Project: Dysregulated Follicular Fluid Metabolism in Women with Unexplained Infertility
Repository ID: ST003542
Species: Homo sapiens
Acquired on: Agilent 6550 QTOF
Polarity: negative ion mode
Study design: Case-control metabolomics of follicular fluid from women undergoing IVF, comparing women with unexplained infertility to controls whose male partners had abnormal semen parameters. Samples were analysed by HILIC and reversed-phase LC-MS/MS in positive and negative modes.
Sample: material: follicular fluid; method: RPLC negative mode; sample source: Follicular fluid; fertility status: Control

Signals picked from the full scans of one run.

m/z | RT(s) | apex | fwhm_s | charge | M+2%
408.993 | 612 | 1.7e3 | 139 | - | -
961.016 | 612 | 1.7e3 | 55 | - | -
362.991 | 612 | 1.7e3 | 69 | - | -
843.001 | 612 | 1.7e3 | 19 | - | -
897.015 | 612 | 1.7e3 | 51 | - | -
947.017 | 612 | 1.7e3 | 42 | - | -
883.010 | 612 | 1.6e3 | 112 | - | -
426.993 | 612 | 1.6e3 | 135 | - | -
921.008 | 612 | 1.5e3 | 19 | - | -
973.023 | 612 | 1.5e3 | 23 | - | -
981.023 | 612 | 1.5e3 | 17 | - | -
953.017 | 612 | 1.4e3 | 23 | - | -
306.988 | 612 | 1.4e3 | 41 | - | -
587.423 | 617 | 2.4e3 | 23 | - | -
983.015 | 617 | 1.5e3 | 24 | - | -
193.813 | 621 | 1.7e3 | 46 | - | -
318.990 | 627 | 1.5e3 | 24 | - | -
955.014 | 627 | 1.2e3 | 19 | - | -
448.996 | 632 | 1.8e3 | 113 | - | -
172.834 | 632 | 1.8e3 | 37 | - | -
538.986 | 632 | 1.5e3 | 65 | - | -
364.991 | 632 | 1.4e3 | 112 | - | -
638.989 | 632 | 1.4e3 | 19 | - | -
626.422 | 636 | 2.4e3 | 19 | - | -
619.465 | 636 | 2.3e3 | 29 | - | -
576.801 | 636 | 2.0e3 | 38 | - | -
354.994 | 636 | 1.9e3 | 74 | - | -
545.000 | 636 | 1.8e3 | 85 | - | -
248.992 | 636 | 1.7e3 | 147 | - | -
614.443 | 636 | 1.6e3 | 29 | - | -
588.988 | 636 | 1.6e3 | 23 | - | -
326.990 | 636 | 1.6e3 | 82 | - | -
444.990 | 636 | 1.5e3 | 48 | - | -
364.985 | 636 | 1.5e3 | 56 | - | -
691.008 | 636 | 1.5e3 | 149 | - | -
252.988 | 636 | 1.5e3 | 29 | - | -
671.007 | 636 | 1.5e3 | 33 | - | -
312.168 | 636 | 1.2e3 | 33 | - | -
344.991 | 641 | 1.7e3 | 65 | - | -
332.989 | 641 | 1.6e3 | 38 | - | -
240.987 | 641 | 1.4e3 | 52 | - | -
785.011 | 641 | 1.3e3 | 38 | - | -
140.993 | 641 | 1.2e3 | 23 | - | -
755.530 | 646 | 1.7e3 | 33 | - | -
725.010 | 646 | 1.3e3 | 28 | - | -
791.003 | 646 | 1.1e3 | 33 | - | -
714.557 | 650 | 2.3e3 | 18 | - | -
874.482 | 659 | 2.3e3 | 30 | - | -
700.517 | 659 | 2.3e3 | 23 | - | -
876.485 | 659 | 2.1e3 | 30 | - | -
760.517 | 659 | 1.1e3 | 26 | - | -
860.631 | 664 | 1.8e3 | 20 | - | -
716.583 | 664 | 1.7e3 | 20 | - | -
881.513 | 669 | 2.1e3 | 36 | - | -
700.594 | 669 | 2.0e3 | 25 | - | -
810.530 | 669 | 1.9e3 | 25 | - | -
687.599 | 674 | 2.0e3 | 19 | - | -
788.531 | 674 | 1.6e3 | 20 | - | -
746.629 | 674 | 1.3e3 | 19 | - | -
909.538 | 680 | 2.1e3 | 27 | - | -
913.569 | 684 | 2.0e3 | 21 | - | -
769.617 | 684 | 1.7e3 | 19 | - | -
880.515 | 687 | 2.0e3 | 42 | - | -
829.634 | 687 | 1.8e3 | 18 | - | -
858.602 | 687 | 1.5e3 | 24 | - | -
904.518 | 687 | 1.2e3 | 21 | - | -
688.951 | 695 | 2.0e3 | 35 | - | -
771.631 | 695 | 1.9e3 | 39 | 1 | -
666.052 | 695 | 1.3e3 | 24 | - | -
430.989 | 697 | 2.5e3 | 35 | - | -
338.995 | 697 | 2.1e3 | 54 | - | -
738.942 | 697 | 2.1e3 | 32 | - | -
918.794 | 697 | 1.9e3 | 11 | - | -
320.987 | 697 | 1.8e3 | 80 | - | -
858.677 | 697 | 1.8e3 | 19 | - | -
432.993 | 701 | 2.3e3 | 87 | - | -
153.866 | 701 | 1.8e3 | 24 | - | -
412.993 | 706 | 2.3e3 | 35 | - | -
739.015 | 706 | 1.8e3 | 12 | - | -
961.016 | 706 | 1.4e3 | 33 | - | -
947.013 | 706 | 1.2e3 | 15 | - | -
688.984 | 707 | 1.9e3 | 14 | - | -
908.604 | 709 | 2.1e3 | 72 | - | -
906.590 | 709 | 2.0e3 | 55 | - | -
205.836 | 709 | 2.0e3 | 22 | - | -
202.994 | 709 | 1.8e3 | 59 | - | -
727.013 | 709 | 1.8e3 | 16 | - | -
196.999 | 709 | 1.4e3 | 18 | - | -
592.999 | 711 | 2.3e3 | 39 | - | -
683.008 | 711 | 2.1e3 | 18 | - | -
234.997 | 711 | 1.9e3 | 10 | - | -
805.014 | 711 | 1.7e3 | 33 | - | -
209.001 | 711 | 1.4e3 | 14 | - | -
912.642 | 711 | 1.4e3 | 16 | - | -
158.986 | 711 | 1.2e3 | 13 | - | -
987.009 | 711 | 1.2e3 | 36 | - | -
320.991 | 713 | 2.5e3 | 33 | - | -
645.001 | 713 | 2.4e3 | 36 | - | -
839.012 | 713 | 1.8e3 | 159 | - | -
841.010 | 713 | 1.7e3 | 89 | - | -
